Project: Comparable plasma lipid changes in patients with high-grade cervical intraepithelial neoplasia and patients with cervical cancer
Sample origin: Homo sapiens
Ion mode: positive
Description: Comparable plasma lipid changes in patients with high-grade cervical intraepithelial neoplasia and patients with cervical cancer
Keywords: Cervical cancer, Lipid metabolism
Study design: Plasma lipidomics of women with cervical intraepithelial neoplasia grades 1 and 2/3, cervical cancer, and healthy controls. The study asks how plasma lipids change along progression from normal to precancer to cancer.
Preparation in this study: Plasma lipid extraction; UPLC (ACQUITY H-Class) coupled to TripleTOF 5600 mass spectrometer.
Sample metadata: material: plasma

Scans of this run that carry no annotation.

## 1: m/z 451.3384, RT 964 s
Mz 451.341 Int 100
Mz 451.332 Int 64
Mz 59.062 Int 36
Mz 60.064 Int 14

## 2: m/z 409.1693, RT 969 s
Mz 409.167 Int 100
Mz 409.172 Int 64
Mz 268.995 Int 15
Mz 392.277 Int 12

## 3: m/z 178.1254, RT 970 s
Mz 178.122 Int 100
Mz 163.004 Int 14
Mz 102.099 Int 9
Mz 119.046 Int 9
Mz 120.983 Int 9
Mz 162.010 Int 9
Mz 58.071 Int 4
Mz 163.001 Int 4

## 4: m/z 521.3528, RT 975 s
Mz 463.298 Int 100
Mz 463.292 Int 78
Mz 463.307 Int 55
Mz 521.351 Int 39
Mz 521.358 Int 33
Mz 463.274 Int 28
Mz 463.280 Int 22
Mz 463.322 Int 22

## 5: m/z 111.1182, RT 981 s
Mz 69.074 Int 100
Mz 68.050 Int 49
Mz 69.069 Int 49
Mz 83.062 Int 49
Mz 111.119 Int 49
Mz 55.062 Int 24
Mz 69.054 Int 24
Mz 69.089 Int 24
Mz 70.065 Int 24
Mz 70.078 Int 24
Mz 71.052 Int 24
Mz 82.997 Int 24
Mz 83.053 Int 24
Mz 83.079 Int 24
Mz 96.064 Int 24
Mz 111.116 Int 24

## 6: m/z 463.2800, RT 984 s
Mz 446.113 Int 100
Mz 463.276 Int 66
Mz 446.130 Int 50
Mz 430.085 Int 29

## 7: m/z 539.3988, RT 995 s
Mz 539.396 Int 100
Mz 539.402 Int 86
Mz 481.249 Int 28

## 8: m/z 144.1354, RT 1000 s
Mz 60.047 Int 100
Mz 60.053 Int 51
Mz 102.092 Int 51
Mz 85.104 Int 33
Mz 102.128 Int 33

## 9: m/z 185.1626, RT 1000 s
Mz 185.165 Int 100
Mz 84.084 Int 35
Mz 84.079 Int 24
Mz 143.963 Int 18
Mz 142.963 Int 11
Mz 143.119 Int 11
Mz 166.975 Int 11
Mz 167.139 Int 11
Mz 167.975 Int 11
Mz 170.111 Int 11

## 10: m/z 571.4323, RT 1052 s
Mz 571.427 Int 100
Mz 571.433 Int 66
Mz 563.417 Int 14
Mz 513.225 Int 9
Mz 527.185 Int 9
Mz 562.917 Int 9

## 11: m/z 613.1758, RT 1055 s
Mz 613.176 Int 100
Mz 613.183 Int 70
Mz 569.278 Int 13

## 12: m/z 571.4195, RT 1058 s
Mz 571.422 Int 100
Mz 571.411 Int 30
Mz 513.192 Int 10
Mz 513.294 Int 10
Mz 562.925 Int 10

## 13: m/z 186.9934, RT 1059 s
Mz 186.994 Int 100
Mz 169.969 Int 86
Mz 169.965 Int 82
Mz 169.962 Int 45
Mz 104.992 Int 36
Mz 127.955 Int 32
Mz 104.997 Int 23
Mz 145.101 Int 18
Mz 88.023 Int 14

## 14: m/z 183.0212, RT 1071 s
Mz 183.022 Int 100
Mz 141.995 Int 91
Mz 141.998 Int 91
Mz 124.970 Int 71
Mz 165.997 Int 58
Mz 124.973 Int 38
Mz 124.976 Int 38
Mz 141.987 Int 38
Mz 165.992 Int 38
Mz 165.965 Int 29
Mz 141.965 Int 24

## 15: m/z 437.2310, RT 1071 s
Mz 437.234 Int 100
Mz 437.225 Int 64
Mz 181.028 Int 11
Mz 376.970 Int 11
Mz 181.020 Int 7
Mz 377.151 Int 7
Mz 377.198 Int 7

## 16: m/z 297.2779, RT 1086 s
Mz 297.277 Int 100
Mz 297.282 Int 67
Mz 265.249 Int 28
Mz 265.256 Int 24
Mz 247.244 Int 22
Mz 247.239 Int 17
Mz 247.253 Int 9
Mz 247.231 Int 8
Mz 265.242 Int 6
Mz 121.102 Int 5
Mz 149.129 Int 5
Mz 234.909 Int 5

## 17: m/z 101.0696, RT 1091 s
Mz 59.067 Int 100
Mz 101.070 Int 72
Mz 59.059 Int 28
Mz 55.065 Int 14
Mz 55.077 Int 14
Mz 57.049 Int 14
Mz 83.083 Int 14
Mz 83.093 Int 14

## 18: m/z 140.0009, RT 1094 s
Mz 98.977 Int 100
Mz 98.973 Int 74
Mz 140.002 Int 39
Mz 98.981 Int 26
Mz 98.970 Int 17
Mz 99.094 Int 13
Mz 54.987 Int 9
Mz 58.064 Int 9
Mz 58.072 Int 9
Mz 99.090 Int 9
Mz 79.055 Int 4

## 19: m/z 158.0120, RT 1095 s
Mz 158.010 Int 100
Mz 158.015 Int 71
Mz 98.981 Int 52
Mz 98.976 Int 48
Mz 97.989 Int 9
Mz 54.989 Int 5

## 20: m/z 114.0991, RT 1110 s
Mz 79.057 Int 100
Mz 67.065 Int 50
Mz 68.056 Int 50
Mz 69.071 Int 50
Mz 69.078 Int 50
Mz 72.082 Int 50
Mz 77.040 Int 50
Mz 79.910 Int 50
Mz 85.096 Int 50
Mz 86.094 Int 50
Mz 96.046 Int 50
Mz 96.081 Int 50
Mz 96.088 Int 50
Mz 97.064 Int 50
Mz 97.079 Int 50

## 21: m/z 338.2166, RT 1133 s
Mz 338.212 Int 100
Mz 338.220 Int 44
Mz 59.063 Int 26
Mz 60.087 Int 13
Mz 84.083 Int 13
Mz 101.061 Int 13
Mz 296.198 Int 13
Mz 296.950 Int 13
Mz 297.264 Int 13
Mz 321.224 Int 6
Mz 321.303 Int 6

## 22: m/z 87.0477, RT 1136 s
Mz 87.044 Int 100
Mz 59.053 Int 34
Mz 59.058 Int 16
Mz 59.067 Int 16
Mz 69.037 Int 16

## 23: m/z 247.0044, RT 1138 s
Mz 247.006 Int 100
Mz 59.061 Int 24
Mz 185.013 Int 24
Mz 146.916 Int 15
Mz 205.960 Int 15

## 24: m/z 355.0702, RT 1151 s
Mz 59.060 Int 100
Mz 266.991 Int 100

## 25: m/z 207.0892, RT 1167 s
Mz 146.916 Int 100
Mz 146.922 Int 54
Mz 89.058 Int 38
Mz 133.088 Int 32
Mz 151.026 Int 32
Mz 151.031 Int 32
Mz 133.084 Int 27
Mz 151.097 Int 27
Mz 146.927 Int 22
Mz 192.093 Int 16

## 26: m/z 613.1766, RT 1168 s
Mz 613.183 Int 100
Mz 613.172 Int 72
Mz 356.071 Int 16
Mz 357.075 Int 11
Mz 550.848 Int 11
Mz 550.888 Int 11
Mz 73.053 Int 5
Mz 582.239 Int 5
Mz 593.791 Int 5
Mz 596.149 Int 5
Mz 596.370 Int 5
Mz 603.842 Int 5
Mz 604.842 Int 5

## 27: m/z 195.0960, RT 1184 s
Mz 89.059 Int 100
Mz 133.089 Int 49
Mz 55.027 Int 24
Mz 81.072 Int 24
Mz 135.045 Int 24
Mz 137.071 Int 24
Mz 137.105 Int 24
